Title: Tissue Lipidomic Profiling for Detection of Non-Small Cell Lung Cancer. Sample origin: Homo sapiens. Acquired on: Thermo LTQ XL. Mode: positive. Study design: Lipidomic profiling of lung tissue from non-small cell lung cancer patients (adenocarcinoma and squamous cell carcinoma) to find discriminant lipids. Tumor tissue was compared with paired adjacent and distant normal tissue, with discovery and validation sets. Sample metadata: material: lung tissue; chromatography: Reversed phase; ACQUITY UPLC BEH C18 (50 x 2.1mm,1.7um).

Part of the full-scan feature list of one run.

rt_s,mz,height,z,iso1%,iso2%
785,851.639,6.3e6,1,58,27
785,918.694,2.5e6,1,59,-
785,203.669,7.7e5,-,-,-
786,203.418,1.9e6,-,-,-
786,647.561,1.6e6,1,36,-
786,833.159,1.4e6,-,-,-
786,814.312,1.0e6,-,-,-
786,813.038,8.3e5,-,-,-
787,1177.782,2.0e6,1,68,28
787,659.557,1.2e6,-,-,-
788,771.638,3.2e6,1,55,16
788,685.516,2.4e6,1,49,16
788,657.235,1.6e6,1,28,-
788,130.159,8.4e5,-,-,-
788,741.671,7.3e5,-,-,-
788,973.735,7.1e5,-,-,-
789,669.542,6.5e6,1,45,10
789,694.611,3.6e6,1,50,13
789,407.333,2.3e6,-,-,-
789,678.651,9.2e5,-,-,-
790,398.233,8.1e5,-,-,-
792,365.105,4.6e6,1,15,-
792,311.222,9.3e5,-,-,-
792,710.584,8.4e5,1,42,-
792,701.546,7.9e5,1,49,-
792,681.542,6.9e5,-,-,-
793,676.587,2.7e6,1,59,17
793,696.592,2.0e6,1,42,-
793,102.128,1.7e6,-,-,-
793,293.211,1.5e6,1,22,-
793,672.593,1.4e6,1,57,-
793,651.648,1.3e6,-,-,-
793,655.566,1.3e6,1,44,-
793,806.604,1.2e6,1,67,-
793,428.337,8.6e5,-,-,-
793,443.420,8.0e5,-,-,-
794,452.322,4.9e6,-,-,-
794,852.683,3.2e6,-,-,-
794,228.196,2.7e6,1,16,-
794,274.274,2.2e6,1,22,-
794,974.748,2.1e6,1,68,32
794,865.716,1.9e6,1,64,17
794,118.087,1.4e6,-,-,-
794,1136.803,1.4e6,1,75,36
794,280.263,8.3e5,-,-,-
794,270.315,8.2e5,-,-,-
794,369.428,7.3e5,-,-,-
794,284.134,7.2e5,-,-,-
794,722.608,7.2e5,-,-,-
794,292.103,7.0e5,-,-,-
795,122.081,1.2e7,1,5,-
795,672.628,1.1e7,1,50,13
795,632.634,3.8e6,1,47,13
795,648.592,2.0e6,1,56,-
795,767.688,1.7e6,1,49,-
795,318.300,1.6e6,-,-,-
795,422.303,1.4e6,-,-,-
795,274.092,1.1e6,-,-,-
795,144.102,1.1e6,-,-,-
795,336.326,9.8e5,-,-,-
795,415.211,8.9e5,-,-,-
795,613.556,8.9e5,-,-,-
795,236.149,8.4e5,-,-,-
795,626.571,8.1e5,-,-,-
795,679.564,8.1e5,1,49,-
795,784.528,7.2e5,1,71,-
795,956.739,7.0e5,1,56,-
796,406.329,8.6e6,-,-,-
796,817.678,5.8e6,1,53,15
796,654.618,4.8e6,1,51,16
796,631.566,3.6e6,1,46,-
796,861.676,3.4e6,1,70,20
796,856.679,1.9e6,1,51,-
796,657.581,1.8e6,1,46,-
796,745.622,1.6e6,-,-,-
796,912.707,1.6e6,1,66,-
796,920.637,1.5e6,1,76,-
796,674.607,1.4e6,1,50,-
796,358.368,1.3e6,-,-,-
796,310.310,1.1e6,-,-,-
796,321.315,1.1e6,-,-,-
796,653.548,1.0e6,-,-,-
796,296.258,9.6e5,-,-,-
796,429.405,9.2e5,1,27,-
796,366.373,9.1e5,-,-,-
796,901.668,9.1e5,-,-,-
796,226.180,8.9e5,-,-,-
796,796.629,7.9e5,-,-,-
796,330.337,7.0e5,-,-,-
797,931.755,4.6e6,1,59,23
797,1110.787,3.6e6,1,70,21
797,442.400,1.4e6,-,-,-
797,508.545,1.4e6,1,40,-
797,391.284,1.3e6,1,35,-
797,716.619,1.2e6,1,53,-
797,897.641,1.0e6,-,-,-
797,869.732,9.9e5,-,-,-
797,868.732,8.9e5,-,-,-
797,624.627,7.8e5,-,-,-
799,850.632,1.2e7,1,64,20
